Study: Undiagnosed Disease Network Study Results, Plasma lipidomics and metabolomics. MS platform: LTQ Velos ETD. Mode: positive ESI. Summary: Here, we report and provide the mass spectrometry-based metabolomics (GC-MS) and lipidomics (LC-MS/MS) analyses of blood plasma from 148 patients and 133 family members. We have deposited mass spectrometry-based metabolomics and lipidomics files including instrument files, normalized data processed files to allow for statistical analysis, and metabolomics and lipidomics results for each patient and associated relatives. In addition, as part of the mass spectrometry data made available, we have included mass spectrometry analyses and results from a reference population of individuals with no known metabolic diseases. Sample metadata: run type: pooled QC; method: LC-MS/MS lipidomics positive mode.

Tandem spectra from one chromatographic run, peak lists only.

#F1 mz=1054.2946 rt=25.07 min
very strong	149.045,221.084,225.043,281.051,299.061,341.017,355.069
strong	239.095,285.010,359.028,415.036
medium	147.066,207.032,266.999,326.965,344.978,400.984,429.088

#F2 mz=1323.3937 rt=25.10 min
very strong	237.079
strong	238.080
medium	207.069,221.084,223.065,239.077,311.097
weak	96.043,116.115,149.045,163.061,212.049,225.044,226.161,278.338,355.984,548.320,587.496

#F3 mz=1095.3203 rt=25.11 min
very strong	1007.167,1036.295,1074.729,1075.733,1076.750,1077.550
strong	402.272,786.526,787.526,853.743,893.698,925.504,1021.165,1034.610,1059.847
medium	905.655,996.144,1009.702

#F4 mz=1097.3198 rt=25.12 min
very strong	1078.903,1079.859
strong	1038.129,1039.003,1060.786
medium	631.768,795.881,816.763,841.644,853.239,966.008,990.888,1011.692,1013.598,1036.628,1039.796,1052.999,1066.216

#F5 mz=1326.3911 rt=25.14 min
very strong	237.079
strong	238.081,239.076
medium	98.093,223.066,239.053,506.380,647.779,681.236,765.230,882.924,952.703,994.829

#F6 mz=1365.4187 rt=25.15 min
very strong	769.200,1084.860,1229.742,1302.782,1307.652,1314.380,1346.845
strong	409.288,699.498,969.498,1069.526,1080.932,1087.432,1154.028,1235.935,1275.094,1281.110,1306.704

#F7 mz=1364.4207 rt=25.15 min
very strong	631.573,1218.717,1279.376,1284.260,1290.154,1304.094,1321.264
strong	639.154,837.897,1006.611,1135.941,1166.062,1170.887,1264.217,1276.361,1322.814,1345.923,1347.259

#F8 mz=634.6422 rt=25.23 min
very strong	264.269,265.272
strong	266.279,283.282,616.637
medium	252.269,253.272,282.279,284.286,368.389,634.644
weak	254.276,369.392,370.395

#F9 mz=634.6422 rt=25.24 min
very strong	616.581
strong	264.223,265.232,615.664
medium	266.237,282.233,283.251,603.599,604.584
weak	284.262,368.346,369.351,370.378,614.702

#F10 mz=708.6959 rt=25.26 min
very strong	632.625,650.530,690.451,691.480
strong	341.165,673.572
medium	227.165,409.301,411.374,421.285,435.337,463.382,521.361,603.474,648.329,649.926,672.485,689.643

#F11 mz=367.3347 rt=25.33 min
very strong	133.039,145.012,147.062,159.036,219.167,241.195,255.176
strong	161.073,173.079,187.108,199.182,201.162,213.153,227.152,233.193,247.224,271.283,311.370

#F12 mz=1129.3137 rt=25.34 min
very strong	149.045,221.084,225.043,281.051,299.061,341.017,355.070,359.027
strong	147.065,207.033,222.085,239.095,266.999,282.052,285.009,342.019,356.071,357.067

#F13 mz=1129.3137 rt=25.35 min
very strong	149.045,221.084,225.043,281.051,299.061,341.017,355.070,359.028
strong	207.032,239.094,266.999,282.051,285.009,342.018,356.070,360.029,400.984,415.036

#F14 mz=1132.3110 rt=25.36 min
very strong	149.045,221.084,225.043,281.051,299.061,341.017,355.069
strong	223.080,239.094,282.052,283.049,285.010,342.018,343.015,356.071,357.067,359.029,361.024

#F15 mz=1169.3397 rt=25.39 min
very strong	1066.729,1095.132,1151.825
strong	1037.221,1093.110,1117.564,1123.946,1133.522
medium	738.496,837.687,1011.996,1140.935,1150.675

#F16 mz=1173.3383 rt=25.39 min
very strong	854.531,1078.099,1086.278,1117.663,1155.048
strong	913.666,1122.800
medium	462.374

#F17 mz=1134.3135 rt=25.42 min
very strong	356.002,357.007,431.011,431.998
strong	283.011,341.042,342.968,355.009,357.993,358.991,429.012,430.054,433.045
medium	280.991,342.124,505.139,506.039,507.138

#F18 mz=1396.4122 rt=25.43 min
very strong	1347.207
strong	1346.520
medium	1125.071
weak	607.134,681.149,829.084,1051.190,1345.468

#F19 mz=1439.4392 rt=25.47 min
very strong	1174.034,1302.856,1335.671,1375.952,1379.138,1380.063,1386.071,1422.084
strong	811.532,1027.014,1091.038,1105.789,1218.093,1293.265,1295.867,1354.220,1375.131,1390.043

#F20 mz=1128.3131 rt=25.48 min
very strong	149.045,221.084,225.043,281.051,341.017,355.069,359.028
strong	147.065,207.032,222.085,239.095,266.998,282.052,285.010,299.062,342.017,356.070,360.030

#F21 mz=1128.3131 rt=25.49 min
very strong	149.045,221.084,225.043,281.051,299.061,341.017,355.069,359.028
strong	147.065,239.094,266.998,285.010,400.984,415.036,429.088
medium	207.032,326.965,344.977

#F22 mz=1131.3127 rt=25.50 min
very strong	149.045,221.084,225.043,281.051,355.068,356.071
strong	147.065,222.085,239.095,282.051,285.009,299.061,341.017,342.018,343.015,357.067,359.028,360.029

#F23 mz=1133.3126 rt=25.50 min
very strong	149.045,221.084,225.043,281.051,341.017
strong	147.065,222.086,223.081,282.051,283.049,285.009,299.061,343.015,355.069,356.070,357.067,359.029,361.027

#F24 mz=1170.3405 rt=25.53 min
very strong	1085.228,1152.407
strong	545.435,759.919,853.096,885.602,924.749,952.936,1037.695,1110.036,1111.946,1116.346,1125.794,1127.436,1130.942,1136.257,1153.645
medium	993.930

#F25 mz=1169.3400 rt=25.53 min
very strong	1150.999
strong	743.740,983.045,1067.209,1151.721
medium	480.431,782.732,883.755,1009.802,1065.207,1082.107,1109.094,1111.198,1111.894,1122.958,1125.927,1132.828,1133.556

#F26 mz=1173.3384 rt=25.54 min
very strong	1154.898
strong	387.125,695.455,918.680,1131.874,1134.976,1137.946,1156.049
medium	429.431,601.528,938.761,1013.098,1052.515,1059.606,1098.781,1112.825,1115.859,1130.033

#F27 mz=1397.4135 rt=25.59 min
very strong	1349.354
strong	1348.628
medium	1053.319,1127.277,1380.158
weak	311.930,1335.535,1356.306,1362.143,1381.049

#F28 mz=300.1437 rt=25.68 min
very strong	183.090,241.211,282.261,283.201
strong	106.102,114.034,239.985,255.130,257.300,259.118
medium	113.110,137.058,210.192,218.038,222.859,238.827,264.191,265.288

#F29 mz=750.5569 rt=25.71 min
very strong	453.325,477.336,575.436
strong	451.316,491.446,549.420,561.444,563.475,733.593,750.558
medium	463.325,465.341,479.332,505.318,535.500,589.545,603.494,732.580

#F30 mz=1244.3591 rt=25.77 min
very strong	1183.758,1206.546,1225.990
strong	944.671,1099.724,1111.945,1207.159,1226.861
medium	924.942,1037.831,1090.851,1184.497,1191.268
